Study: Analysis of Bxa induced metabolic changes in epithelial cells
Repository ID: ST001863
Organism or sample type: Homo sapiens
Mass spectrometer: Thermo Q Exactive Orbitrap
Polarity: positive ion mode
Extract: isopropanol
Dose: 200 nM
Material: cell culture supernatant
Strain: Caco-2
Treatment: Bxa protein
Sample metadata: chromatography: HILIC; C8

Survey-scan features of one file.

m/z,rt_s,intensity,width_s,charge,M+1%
183.085,420,1.7e5,2,-,-
294.033,420,9.1e4,4,1,11
481.094,420,2.2e4,3,1,26
158.964,420,2.0e4,2,-,-
362.020,420,1.2e5,4,1,11
201.002,420,6.7e4,2,1,17
526.432,420,2.7e4,12,-,-
430.008,420,2.5e4,3,-,-
171.993,421,1.2e5,5,1,6
158.027,421,7.8e4,25,-,-
150.128,421,5.6e4,1,-,-
570.458,421,2.2e4,13,-,-
163.133,421,1.1e5,18,-,-
167.154,421,2.7e4,11,-,-
318.168,421,2.0e4,10,-,-
199.004,421,1.5e5,4,1,7
203.081,421,1.3e5,25,-,-
202.078,421,3.7e4,29,-,-
346.025,421,2.5e4,5,-,-
146.081,421,2.0e4,21,-,-
424.868,421,1.8e4,3,1,22
173.201,421,1.7e4,11,-,-
226.952,422,1.6e5,4,1,3
102.128,422,1.6e5,4,1,6
262.180,422,4.5e4,11,-,-
158.964,422,3.9e4,4,-,-
362.927,422,2.2e4,3,-,-
92.037,422,1.7e4,16,-,-
83.060,422,5.1e4,10,-,-
216.923,422,2.0e4,9,-,-
212.074,422,1.7e4,12,-,-
150.128,422,1.8e5,2,1,10
144.982,422,9.1e4,8,-,-
608.386,422,3.8e4,4,1,27
128.071,422,3.0e4,21,-,-
319.025,422,2.8e4,3,-,-
90.977,422,2.0e4,5,-,-
296.046,423,3.8e4,2,-,-
438.379,423,2.5e4,13,-,-
87.100,423,4.8e4,1,-,-
170.077,423,2.4e4,4,-,-
170.086,423,2.2e4,2,-,-
210.050,424,5.8e4,7,1,12
454.111,424,3.3e4,3,-,-
379.122,424,2.5e4,5,-,-
447.110,424,1.8e4,6,1,23
380.029,424,2.4e4,7,-,-
465.118,424,7.4e4,6,1,16
313.044,424,1.9e4,6,-,-
686.182,424,1.8e4,5,-,-
533.105,425,3.1e4,6,-,-
550.207,426,4.9e4,5,-,-
329.143,426,1.6e5,5,1,13
244.053,426,8.1e4,6,-,-
133.099,426,3.8e4,4,-,-
397.130,427,6.9e4,5,1,15
150.058,427,6.9e4,1,-,-
205.068,427,2.0e4,5,-,-
203.053,427,1.8e4,5,-,-
154.084,427,1.7e4,3,-,-
152.071,427,9.5e4,2,-,-
799.669,427,8.4e4,4,-,-
618.194,427,3.2e4,5,-,-
482.220,427,1.7e4,4,-,-
797.653,427,1.8e4,4,1,62
192.159,428,3.7e4,4,1,16
783.637,428,3.1e4,3,1,52
196.170,428,1.9e5,7,-,-
568.163,428,2.2e4,2,-,-
773.654,429,4.1e4,4,1,57
152.054,429,1.6e5,2,-,-
170.085,429,2.4e4,4,-,-
250.178,429,2.3e4,4,-,-
302.196,429,2.2e4,4,1,18
152.071,429,1.9e5,2,1,8
134.060,429,2.4e4,4,-,-
781.620,430,2.7e4,4,1,52
337.057,430,2.0e4,2,-,-
530.072,430,1.8e4,3,-,-
74.096,430,1.7e5,5,1,4
604.076,430,5.2e4,3,1,19
536.089,430,4.1e4,3,1,17
757.622,430,3.0e4,4,1,54
359.039,430,2.0e4,3,-,-
209.996,430,1.9e4,4,-,-
329.997,431,1.9e5,5,-,-
433.043,431,1.5e5,3,1,13
262.010,431,1.2e5,5,1,7
759.638,431,8.2e4,4,1,49
102.055,431,5.5e4,3,-,-
151.058,431,4.1e4,3,-,-
501.031,431,4.0e4,4,1,19
87.026,431,3.2e4,3,-,-
672.064,431,2.1e4,3,-,-
148.043,431,1.9e4,4,-,-
586.120,432,4.4e4,4,1,17
518.132,432,1.9e4,4,1,15
347.099,432,1.2e5,6,1,10
415.087,432,6.3e4,4,1,14
483.074,432,4.5e4,4,-,-
156.077,433,1.3e5,2,-,-
568.163,433,3.5e4,4,1,20
636.151,433,2.3e4,5,1,27
133.099,434,3.6e4,5,-,-
80.049,434,2.4e4,4,-,-
156.077,434,1.5e5,2,1,6
397.130,434,7.6e4,4,1,17
753.588,434,5.6e4,4,-,-
705.591,434,9.6e4,3,-,-
550.207,434,5.4e4,4,1,23
703.283,434,2.0e4,3,-,-
482.220,434,1.8e4,4,-,-
618.194,435,3.7e4,4,1,25
771.271,435,1.7e4,3,1,28
729.591,435,1.2e5,4,1,44
465.118,435,9.1e4,4,1,18
177.069,435,4.7e4,6,-,-
706.594,435,4.2e4,4,-,-
751.573,435,2.7e4,3,1,47
754.592,435,2.5e4,5,-,-
686.182,435,2.2e4,4,1,20
244.053,436,9.4e4,6,1,8
533.105,436,4.9e4,4,-,-
221.026,436,3.3e4,3,-,-
199.044,436,2.1e4,3,-,-
717.591,436,5.2e4,3,1,44
228.196,436,3.2e4,18,-,-
128.107,437,1.8e4,6,-,-
739.573,437,1.8e4,3,1,48
166.086,437,1.4e5,5,-,-
146.092,437,9.3e4,3,1,6
158.964,437,3.4e4,4,-,-
192.159,437,2.4e4,4,-,-
124.087,437,2.0e4,3,-,-
171.186,438,2.9e4,6,1,12
74.096,438,1.6e5,3,1,5
102.128,438,1.1e5,6,1,5
161.092,438,7.6e4,3,1,9
118.086,438,7.0e4,5,-,-
144.065,438,5.1e4,2,-,-
296.046,438,4.6e4,3,-,-
78.175,438,3.8e4,3,-,-
527.159,438,2.7e4,4,1,23
78.176,438,2.5e4,4,-,-
134.060,438,2.2e4,4,-,-
225.135,438,2.1e4,5,-,-
165.113,438,4.7e4,6,-,-
522.203,438,3.0e4,3,1,17
317.325,438,2.4e4,6,-,-
124.087,438,2.1e4,3,-,-
183.074,439,8.1e4,3,1,6
144.982,439,6.2e4,6,1,6
100.112,439,2.8e4,6,-,-
262.180,439,2.7e4,6,1,18
130.159,439,2.0e4,6,-,-
701.560,439,1.3e5,3,1,41
793.545,439,1.1e5,2,1,43
448.016,439,7.2e4,4,1,9
723.542,439,4.2e4,4,1,65
726.059,439,4.1e4,2,-,-
601.093,439,2.2e4,5,-,-
527.350,439,2.1e4,1,-,-
516.003,439,7.1e4,3,1,10
380.028,439,5.3e4,7,1,10
583.991,439,3.7e4,5,1,18
651.978,439,3.0e4,3,-,-
540.890,439,2.0e4,11,-,-
719.966,439,1.9e4,3,-,-
608.877,439,1.9e4,11,-,-
689.560,440,4.8e4,3,1,33
787.953,440,1.7e4,2,-,-
141.959,440,2.0e4,3,-,-
304.895,440,1.9e4,3,-,-
711.542,441,2.2e4,3,1,46
159.967,441,5.8e4,1,-,-
227.160,442,1.8e4,2,-,-
159.967,442,1.5e5,2,-,-
144.063,442,8.0e4,3,-,-
225.892,442,2.0e4,6,-,-
236.072,443,9.9e4,8,-,-
70.542,443,6.6e4,5,-,-
669.372,443,5.1e4,5,2,51
474.941,443,1.9e4,6,-,-
185.115,443,1.3e5,9,1,8
270.978,443,7.5e4,6,1,7
703.366,443,7.1e4,4,-,-
70.542,443,5.6e4,5,-,-
135.003,443,5.0e4,6,-,-
78.096,443,4.4e4,5,-,-
78.096,443,3.7e4,5,-,-
635.378,443,3.2e4,4,-,-
226.741,443,2.3e4,3,-,-
472.902,443,2.0e4,12,-,-
737.359,443,9.0e4,5,2,50
85.650,443,2.9e4,5,-,-
85.651,443,2.7e4,5,-,-
771.353,444,8.5e4,4,-,-
160.968,444,5.7e4,6,-,-
406.953,444,2.1e4,4,-,-
304.059,444,1.7e4,6,-,-
